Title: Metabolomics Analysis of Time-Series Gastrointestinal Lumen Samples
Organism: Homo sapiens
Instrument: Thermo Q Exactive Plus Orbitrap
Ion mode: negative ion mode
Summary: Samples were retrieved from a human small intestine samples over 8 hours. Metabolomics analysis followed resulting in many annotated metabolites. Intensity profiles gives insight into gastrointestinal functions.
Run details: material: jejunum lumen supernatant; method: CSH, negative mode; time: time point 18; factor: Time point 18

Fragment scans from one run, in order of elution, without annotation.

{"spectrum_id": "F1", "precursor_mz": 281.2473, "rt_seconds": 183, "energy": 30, "mzs": [281.2473,239.2046], "intensities": [1.00,0.01]}

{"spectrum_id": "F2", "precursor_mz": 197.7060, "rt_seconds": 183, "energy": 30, "mzs": [134.0961,88.0277,149.8573,86.0828], "intensities": [1.00,0.60,0.57,0.54]}

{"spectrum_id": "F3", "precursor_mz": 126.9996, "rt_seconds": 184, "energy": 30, "mzs": [100.3076,96.2631], "intensities": [1.00,0.93]}

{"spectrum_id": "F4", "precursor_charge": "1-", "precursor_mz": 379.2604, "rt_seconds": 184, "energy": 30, "mzs": [283.2630,304.2141,353.9801,298.0442], "intensities": [1.00,0.95,0.76,0.76]}

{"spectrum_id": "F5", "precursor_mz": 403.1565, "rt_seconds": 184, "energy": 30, "mzs": [186.1681,251.9850,331.8879,153.8205,354.7941], "intensities": [1.00,0.96,0.94,0.87,0.85]}

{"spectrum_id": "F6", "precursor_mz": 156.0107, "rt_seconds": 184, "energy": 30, "mzs": [156.0108,92.0489,79.9795,78.9716], "intensities": [1.00,0.47,0.04,0.02]}

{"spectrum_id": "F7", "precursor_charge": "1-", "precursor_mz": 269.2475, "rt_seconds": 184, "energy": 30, "mzs": [269.2474,202.8428], "intensities": [1.00,0.01]}

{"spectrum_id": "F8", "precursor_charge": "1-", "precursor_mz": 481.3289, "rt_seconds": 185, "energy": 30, "mzs": [352.8751,454.2873,391.2344,270.7338], "intensities": [1.00,0.92,0.92,0.73]}

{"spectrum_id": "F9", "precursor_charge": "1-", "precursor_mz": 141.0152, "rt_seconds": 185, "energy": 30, "mzs": [127.4889,127.9483], "intensities": [1.00,0.98]}

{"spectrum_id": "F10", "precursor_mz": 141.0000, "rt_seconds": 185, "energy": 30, "mzs": [95.1007,73.9236,135.0993,100.1110,90.9007,110.8620,91.0136,94.9925,138.1514,122.9183,129.9040,110.8721,130.1322], "intensities": [1.00,0.99,0.96,0.89,0.87,0.84,0.82,0.81,0.78,0.78,0.73,0.72,0.71]}

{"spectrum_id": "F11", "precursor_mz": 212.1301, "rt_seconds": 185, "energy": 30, "mzs": [148.1115,146.0958,92.0489,140.9999,136.0419,156.0109,134.0263,93.0328], "intensities": [1.00,0.47,0.34,0.32,0.25,0.22,0.07,0.05]}

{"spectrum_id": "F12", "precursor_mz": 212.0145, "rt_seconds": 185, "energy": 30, "mzs": [148.1115,146.0957,92.0489,140.9998,136.0420,156.0108,212.0114,134.0261], "intensities": [1.00,0.49,0.33,0.32,0.25,0.20,0.07,0.05]}

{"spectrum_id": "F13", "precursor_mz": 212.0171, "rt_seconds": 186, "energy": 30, "mzs": [148.1114,146.0958,140.9999,92.0489,136.0421,156.0109,212.0138,134.0265], "intensities": [1.00,0.51,0.34,0.31,0.23,0.22,0.07,0.04]}

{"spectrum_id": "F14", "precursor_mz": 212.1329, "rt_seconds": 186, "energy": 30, "mzs": [148.1115,146.0959,140.9998,92.0489,136.0420,156.0107,134.0266], "intensities": [1.00,0.50,0.36,0.28,0.23,0.21,0.06]}

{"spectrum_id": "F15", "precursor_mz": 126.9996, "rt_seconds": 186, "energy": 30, "mzs": [83.4232,85.1986,82.6481,87.8312], "intensities": [1.00,0.99,0.98,0.92]}

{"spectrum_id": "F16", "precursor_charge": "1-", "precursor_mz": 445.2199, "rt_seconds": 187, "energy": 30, "mzs": [331.2673,313.2563,131.8321,291.3203,129.9338,153.9637], "intensities": [1.00,0.57,0.46,0.40,0.39,0.37]}

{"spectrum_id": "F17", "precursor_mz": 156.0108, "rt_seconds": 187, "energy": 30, "mzs": [156.0108,92.0489,79.9794,78.9717], "intensities": [1.00,0.43,0.02,0.02]}

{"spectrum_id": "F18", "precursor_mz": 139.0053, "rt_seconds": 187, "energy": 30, "mzs": [96.9585,139.0053,130.7654,108.1262,73.4952,71.4536], "intensities": [1.00,0.28,0.04,0.04,0.04,0.04]}

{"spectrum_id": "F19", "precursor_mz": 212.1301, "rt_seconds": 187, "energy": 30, "mzs": [148.1114,146.0958,92.0489,140.9998,136.0420,156.0109,134.0264], "intensities": [1.00,0.54,0.37,0.36,0.26,0.25,0.06]}

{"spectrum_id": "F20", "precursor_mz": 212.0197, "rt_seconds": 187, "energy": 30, "mzs": [148.1114,146.0958,92.0489,140.9997,136.0419,156.0109,134.0264], "intensities": [1.00,0.47,0.32,0.32,0.23,0.20,0.05]}

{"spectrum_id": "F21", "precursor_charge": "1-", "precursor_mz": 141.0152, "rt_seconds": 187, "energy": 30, "mzs": [141.0189,72.7898], "intensities": [1.00,0.74]}

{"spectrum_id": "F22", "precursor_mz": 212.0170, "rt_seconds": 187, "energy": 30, "mzs": [148.1115,146.0958,140.9998,92.0489,136.0421,156.0108,134.0264], "intensities": [1.00,0.51,0.36,0.36,0.24,0.23,0.05]}

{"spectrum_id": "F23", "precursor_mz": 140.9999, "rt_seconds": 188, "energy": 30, "mzs": [93.1447,125.8361,123.2941], "intensities": [1.00,0.88,0.78]}

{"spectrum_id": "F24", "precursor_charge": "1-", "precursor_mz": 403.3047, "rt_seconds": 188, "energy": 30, "mzs": [403.3075,197.3832,197.3622,210.5502,288.7532,388.6720,144.3020], "intensities": [1.00,0.44,0.27,0.16,0.13,0.13,0.12]}

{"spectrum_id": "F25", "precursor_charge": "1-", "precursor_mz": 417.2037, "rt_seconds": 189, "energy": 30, "mzs": [197.9523,316.8672,314.8683,359.7316,388.2045], "intensities": [1.00,0.27,0.22,0.19,0.19]}

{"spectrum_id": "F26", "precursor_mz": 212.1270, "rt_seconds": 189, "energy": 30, "mzs": [148.1114,146.0959,92.0489,140.9998,136.0421,156.0108,134.0264], "intensities": [1.00,0.53,0.35,0.35,0.25,0.22,0.05]}

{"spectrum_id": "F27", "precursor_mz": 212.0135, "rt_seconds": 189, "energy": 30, "mzs": [148.1115,146.0958,140.9998,92.0488,136.0420,156.0108], "intensities": [1.00,0.49,0.33,0.31,0.24,0.22]}

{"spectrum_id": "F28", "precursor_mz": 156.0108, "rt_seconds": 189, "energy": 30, "mzs": [156.0107,92.0490,78.9713,79.9793,122.0683,70.0029], "intensities": [1.00,0.41,0.03,0.02,0.01,0.01]}

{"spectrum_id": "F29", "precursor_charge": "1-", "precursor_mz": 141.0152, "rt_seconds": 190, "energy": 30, "mzs": [90.8628,112.8619,117.9787,91.9952,96.9296,141.0181,73.0527,122.0222,83.9745,90.9885,106.1169,121.0381,76.9788], "intensities": [1.00,1.00,0.96,0.95,0.95,0.92,0.90,0.87,0.82,0.82,0.81,0.78,0.77]}

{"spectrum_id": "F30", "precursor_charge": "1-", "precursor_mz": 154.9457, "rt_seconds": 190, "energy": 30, "mzs": [154.9457,72.9914], "intensities": [1.00,0.01]}

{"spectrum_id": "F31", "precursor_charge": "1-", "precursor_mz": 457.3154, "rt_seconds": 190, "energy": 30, "mzs": [392.8505,201.2025,154.9463,159.9543,172.9568], "intensities": [1.00,0.21,0.20,0.20,0.15]}

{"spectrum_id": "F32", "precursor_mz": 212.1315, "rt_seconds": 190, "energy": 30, "mzs": [148.1115,146.0957,140.9998,92.0489,156.0106,136.0422,134.0264], "intensities": [1.00,0.47,0.35,0.35,0.25,0.23,0.05]}

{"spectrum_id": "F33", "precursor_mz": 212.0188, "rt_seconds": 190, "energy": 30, "mzs": [148.1115,146.0959,140.9999,92.0489,136.0420,156.0109,134.0263], "intensities": [1.00,0.49,0.36,0.34,0.25,0.20,0.06]}

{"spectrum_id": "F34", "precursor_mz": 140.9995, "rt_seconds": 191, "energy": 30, "mzs": [90.0408,81.2711], "intensities": [1.00,0.79]}

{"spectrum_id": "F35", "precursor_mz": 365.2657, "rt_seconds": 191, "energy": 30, "mzs": [283.2630,365.2657], "intensities": [1.00,0.19]}

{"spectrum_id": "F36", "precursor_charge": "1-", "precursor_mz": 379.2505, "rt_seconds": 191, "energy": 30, "mzs": [283.2629], "intensities": [1.00]}

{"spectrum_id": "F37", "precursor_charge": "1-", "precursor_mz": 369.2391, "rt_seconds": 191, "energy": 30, "mzs": [238.3099,119.1982,317.6275,86.7019,90.5439], "intensities": [1.00,0.96,0.94,0.85,0.81]}

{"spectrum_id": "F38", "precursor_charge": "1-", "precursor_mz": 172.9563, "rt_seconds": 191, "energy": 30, "mzs": [154.9457,172.9563], "intensities": [1.00,0.20]}

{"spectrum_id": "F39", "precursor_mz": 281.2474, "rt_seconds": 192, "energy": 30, "mzs": [281.2473,143.0735], "intensities": [1.00,0.01]}

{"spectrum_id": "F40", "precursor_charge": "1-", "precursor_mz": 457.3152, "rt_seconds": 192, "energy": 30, "mzs": [172.9563,154.9459,254.2204,283.2625,155.1331,223.8348,239.0853,297.9566,192.0107], "intensities": [1.00,0.79,0.07,0.07,0.07,0.06,0.06,0.06,0.05]}

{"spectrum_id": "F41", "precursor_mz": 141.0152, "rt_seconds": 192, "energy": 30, "mzs": [72.5645], "intensities": [1.00]}

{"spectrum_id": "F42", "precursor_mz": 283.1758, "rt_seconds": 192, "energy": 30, "mzs": [70.8139], "intensities": [1.00]}

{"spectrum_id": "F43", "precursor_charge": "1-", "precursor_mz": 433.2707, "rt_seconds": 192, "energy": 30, "mzs": [283.2626,351.2503,199.3857,126.9997,70.8473], "intensities": [1.00,0.64,0.27,0.27,0.15]}

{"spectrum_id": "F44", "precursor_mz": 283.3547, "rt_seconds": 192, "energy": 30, "mzs": [283.2629,283.3400,283.3540,283.1897], "intensities": [1.00,0.01,0.01,0.01]}

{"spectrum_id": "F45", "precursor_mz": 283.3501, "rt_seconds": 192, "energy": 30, "mzs": [70.8138], "intensities": [1.00]}

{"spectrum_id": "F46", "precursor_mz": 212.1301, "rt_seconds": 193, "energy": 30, "mzs": [148.1115,146.0958,140.9998,92.0490,156.0106,136.0421,196.9689], "intensities": [1.00,0.52,0.35,0.34,0.27,0.24,0.06]}

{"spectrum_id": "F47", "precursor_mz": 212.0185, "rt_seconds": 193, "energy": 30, "mzs": [148.1115,146.0959,92.0488,140.9998,136.0420,156.0112,134.0266], "intensities": [1.00,0.48,0.33,0.32,0.24,0.21,0.06]}

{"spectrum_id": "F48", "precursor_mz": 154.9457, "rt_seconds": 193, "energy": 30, "mzs": [154.9457,111.2752], "intensities": [1.00,0.01]}

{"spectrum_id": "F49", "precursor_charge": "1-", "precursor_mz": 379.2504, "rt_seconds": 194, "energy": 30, "mzs": [283.2629,198.0937], "intensities": [1.00,0.03]}

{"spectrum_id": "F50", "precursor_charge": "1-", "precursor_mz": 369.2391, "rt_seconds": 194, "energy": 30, "mzs": [201.2013,338.9268,117.1357], "intensities": [1.00,0.62,0.53]}

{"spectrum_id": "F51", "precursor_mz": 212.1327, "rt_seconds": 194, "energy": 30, "mzs": [148.1115,146.0959,140.9996,92.0489,156.0110,136.0421,134.0264,93.0328], "intensities": [1.00,0.50,0.36,0.33,0.24,0.24,0.05,0.05]}

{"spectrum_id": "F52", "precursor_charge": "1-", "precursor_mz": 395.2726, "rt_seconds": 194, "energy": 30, "mzs": [122.1319,71.4672,74.4035,382.7697,164.1196], "intensities": [1.00,0.99,0.98,0.96,0.94]}

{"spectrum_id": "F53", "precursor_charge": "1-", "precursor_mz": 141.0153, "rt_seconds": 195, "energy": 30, "mzs": [104.5861,89.3341,77.7341,71.9009], "intensities": [1.00,0.93,0.92,0.90]}

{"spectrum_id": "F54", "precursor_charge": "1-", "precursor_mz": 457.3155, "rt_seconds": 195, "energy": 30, "mzs": [172.9563,154.9455,392.8495,201.1954,283.2614,428.1419,385.4089,201.9342,133.9589,295.9868,139.9188], "intensities": [1.00,0.66,0.53,0.17,0.15,0.12,0.11,0.11,0.11,0.10,0.10]}

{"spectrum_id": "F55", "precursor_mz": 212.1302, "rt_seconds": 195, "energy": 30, "mzs": [148.1115,146.0959,92.0489,141.0000,136.0420,156.0112,134.0267], "intensities": [1.00,0.48,0.34,0.32,0.21,0.20,0.05]}

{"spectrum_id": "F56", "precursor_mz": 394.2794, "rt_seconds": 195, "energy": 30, "mzs": [201.2086,221.8636,130.8795,183.8858,111.9548,218.1770], "intensities": [1.00,0.73,0.72,0.72,0.72,0.66]}

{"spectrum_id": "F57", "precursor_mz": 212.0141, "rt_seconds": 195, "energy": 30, "mzs": [148.1115,146.0957,140.9997,92.0489,136.0420,156.0108,212.0122,134.0263], "intensities": [1.00,0.42,0.31,0.30,0.24,0.21,0.07,0.05]}

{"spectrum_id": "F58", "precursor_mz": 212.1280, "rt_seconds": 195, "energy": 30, "mzs": [148.1115,146.0958,140.9999,92.0490,136.0420,156.0108,134.0264], "intensities": [1.00,0.51,0.34,0.31,0.26,0.24,0.06]}

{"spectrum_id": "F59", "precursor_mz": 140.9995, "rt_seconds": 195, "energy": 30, "mzs": [70.9662,105.2638,78.0426], "intensities": [1.00,0.95,0.90]}

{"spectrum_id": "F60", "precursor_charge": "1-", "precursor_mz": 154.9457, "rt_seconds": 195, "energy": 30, "mzs": [154.9457,72.9913], "intensities": [1.00,0.01]}

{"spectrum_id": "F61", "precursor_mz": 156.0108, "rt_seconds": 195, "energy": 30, "mzs": [156.0108,92.0489,79.9796,78.9716], "intensities": [1.00,0.46,0.02,0.02]}

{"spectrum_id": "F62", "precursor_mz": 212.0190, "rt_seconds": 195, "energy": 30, "mzs": [148.1115,146.0959,92.0489,140.9998,136.0422,156.0109,134.0260], "intensities": [1.00,0.48,0.36,0.32,0.25,0.21,0.05]}

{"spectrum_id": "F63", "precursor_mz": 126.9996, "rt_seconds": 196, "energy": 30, "mzs": [108.0689,116.9058,116.9935], "intensities": [1.00,0.82,0.81]}

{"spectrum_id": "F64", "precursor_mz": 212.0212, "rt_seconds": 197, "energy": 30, "mzs": [148.1115,146.0959,140.9998,92.0489,156.0105,136.0419,134.0266], "intensities": [1.00,0.46,0.33,0.30,0.21,0.21,0.06]}

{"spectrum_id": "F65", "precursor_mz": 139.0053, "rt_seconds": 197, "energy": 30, "mzs": [96.9584,139.0059,71.9360,85.9323], "intensities": [1.00,0.28,0.04,0.03]}

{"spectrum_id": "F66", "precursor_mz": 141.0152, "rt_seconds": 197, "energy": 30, "mzs": [81.8908,115.5664,99.7426,71.6489,135.2569], "intensities": [1.00,0.91,0.90,0.88,0.86]}

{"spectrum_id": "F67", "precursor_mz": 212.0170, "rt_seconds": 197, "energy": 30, "mzs": [148.1116,146.0958,140.9999,92.0488,156.0106,136.0422,134.0267], "intensities": [1.00,0.47,0.34,0.31,0.20,0.20,0.05]}

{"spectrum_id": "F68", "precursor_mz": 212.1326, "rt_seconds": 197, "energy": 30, "mzs": [148.1115,146.0958,92.0489,140.9998,136.0422,156.0108], "intensities": [1.00,0.50,0.35,0.31,0.23,0.21]}

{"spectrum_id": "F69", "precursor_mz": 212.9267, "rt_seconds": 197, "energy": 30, "mzs": [149.1149,147.0993,142.0032,93.0523,136.0418,141.0000,157.0142,92.0490,156.0114,137.0454,148.1115], "intensities": [1.00,0.47,0.21,0.16,0.15,0.15,0.14,0.13,0.09,0.09,0.08]}

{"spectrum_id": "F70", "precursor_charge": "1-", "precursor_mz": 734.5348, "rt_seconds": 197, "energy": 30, "mzs": [734.5345,74.0231,404.3202,157.0071,203.0462,293.2936], "intensities": [1.00,0.46,0.03,0.02,0.02,0.02]}

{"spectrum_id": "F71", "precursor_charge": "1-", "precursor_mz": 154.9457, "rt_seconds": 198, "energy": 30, "mzs": [154.9457,72.9914], "intensities": [1.00,0.02]}

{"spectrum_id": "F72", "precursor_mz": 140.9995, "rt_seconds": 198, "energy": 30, "mzs": [128.8211], "intensities": [1.00]}

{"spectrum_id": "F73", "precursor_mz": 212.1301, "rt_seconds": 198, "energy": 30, "mzs": [148.1114,146.0957,92.0488,140.9998,136.0420,156.0108,134.0267], "intensities": [1.00,0.51,0.34,0.31,0.25,0.22,0.05]}

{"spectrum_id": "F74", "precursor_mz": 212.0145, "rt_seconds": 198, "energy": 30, "mzs": [148.1115,146.0958,141.0000,92.0489,136.0421,156.0109,134.0262], "intensities": [1.00,0.46,0.33,0.30,0.26,0.20,0.07]}

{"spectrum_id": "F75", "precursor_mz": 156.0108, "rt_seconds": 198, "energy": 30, "mzs": [156.0108,92.0489,79.9796,78.9720,110.9595], "intensities": [1.00,0.43,0.02,0.01,0.01]}

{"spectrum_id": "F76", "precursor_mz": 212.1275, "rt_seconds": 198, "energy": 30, "mzs": [148.1115,146.0958,92.0489,140.9998,136.0421,156.0108], "intensities": [1.00,0.48,0.38,0.31,0.25,0.23]}

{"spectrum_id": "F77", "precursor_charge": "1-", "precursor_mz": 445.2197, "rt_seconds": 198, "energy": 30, "mzs": [331.2675,313.2583,203.0431], "intensities": [1.00,0.38,0.28]}

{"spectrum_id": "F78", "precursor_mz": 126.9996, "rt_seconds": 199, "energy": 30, "mzs": [76.3250,111.2250,84.1971,94.9231], "intensities": [1.00,0.90,0.85,0.83]}

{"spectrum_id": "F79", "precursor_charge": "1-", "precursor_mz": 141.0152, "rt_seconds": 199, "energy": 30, "mzs": [92.2015,79.5101,108.3474,71.9277], "intensities": [1.00,0.89,0.88,0.76]}

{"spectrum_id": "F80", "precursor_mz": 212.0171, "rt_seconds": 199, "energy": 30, "mzs": [148.1115,146.0957,140.9998,92.0489,156.0107,136.0421,212.0137], "intensities": [1.00,0.49,0.32,0.31,0.22,0.20,0.08]}

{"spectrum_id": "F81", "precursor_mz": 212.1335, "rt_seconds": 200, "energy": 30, "mzs": [148.1115,146.0958,141.0000,92.0489,136.0422,156.0109,134.0265], "intensities": [1.00,0.48,0.32,0.31,0.26,0.25,0.05]}

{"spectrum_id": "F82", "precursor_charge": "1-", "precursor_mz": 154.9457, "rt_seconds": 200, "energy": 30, "mzs": [154.9457,72.9914], "intensities": [1.00,0.01]}

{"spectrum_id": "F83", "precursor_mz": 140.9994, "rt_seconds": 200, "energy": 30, "mzs": [120.4373,102.8430,78.5638,102.3267], "intensities": [1.00,0.85,0.82,0.79]}

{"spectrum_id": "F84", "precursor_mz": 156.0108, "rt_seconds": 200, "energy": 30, "mzs": [156.0108,92.0489,79.9795,78.9715,131.9510], "intensities": [1.00,0.46,0.04,0.01,0.01]}

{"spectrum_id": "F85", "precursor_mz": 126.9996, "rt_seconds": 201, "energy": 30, "mzs": [114.5008,124.4742,78.2579,80.0766,116.3503], "intensities": [1.00,0.90,0.82,0.78,0.76]}

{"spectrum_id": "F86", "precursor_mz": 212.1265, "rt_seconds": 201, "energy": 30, "mzs": [148.1115,146.0958,140.9998,92.0490,136.0419,156.0109,134.0266], "intensities": [1.00,0.46,0.34,0.30,0.23,0.22,0.06]}

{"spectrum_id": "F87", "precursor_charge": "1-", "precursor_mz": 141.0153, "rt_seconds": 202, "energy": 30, "mzs": [118.2693,71.3920,71.6736,72.0155,80.3875,79.2681], "intensities": [1.00,0.99,0.99,0.93,0.91,0.89]}

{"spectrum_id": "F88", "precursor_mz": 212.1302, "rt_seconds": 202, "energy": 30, "mzs": [148.1115,146.0959,140.9999,92.0489,136.0421,156.0106], "intensities": [1.00,0.46,0.36,0.29,0.25,0.20]}

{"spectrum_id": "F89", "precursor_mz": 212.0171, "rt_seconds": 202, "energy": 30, "mzs": [148.1114,146.0957,92.0489,140.9998,136.0421,156.0109,134.0264], "intensities": [1.00,0.47,0.33,0.33,0.26,0.20,0.08]}

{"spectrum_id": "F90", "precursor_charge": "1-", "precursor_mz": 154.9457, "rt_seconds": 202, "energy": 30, "mzs": [154.9457,72.9913], "intensities": [1.00,0.02]}

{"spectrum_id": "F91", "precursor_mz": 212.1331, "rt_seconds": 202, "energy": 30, "mzs": [148.1115,146.0959,140.9997,92.0489,156.0107,136.0418,134.0268], "intensities": [1.00,0.51,0.33,0.31,0.25,0.21,0.06]}
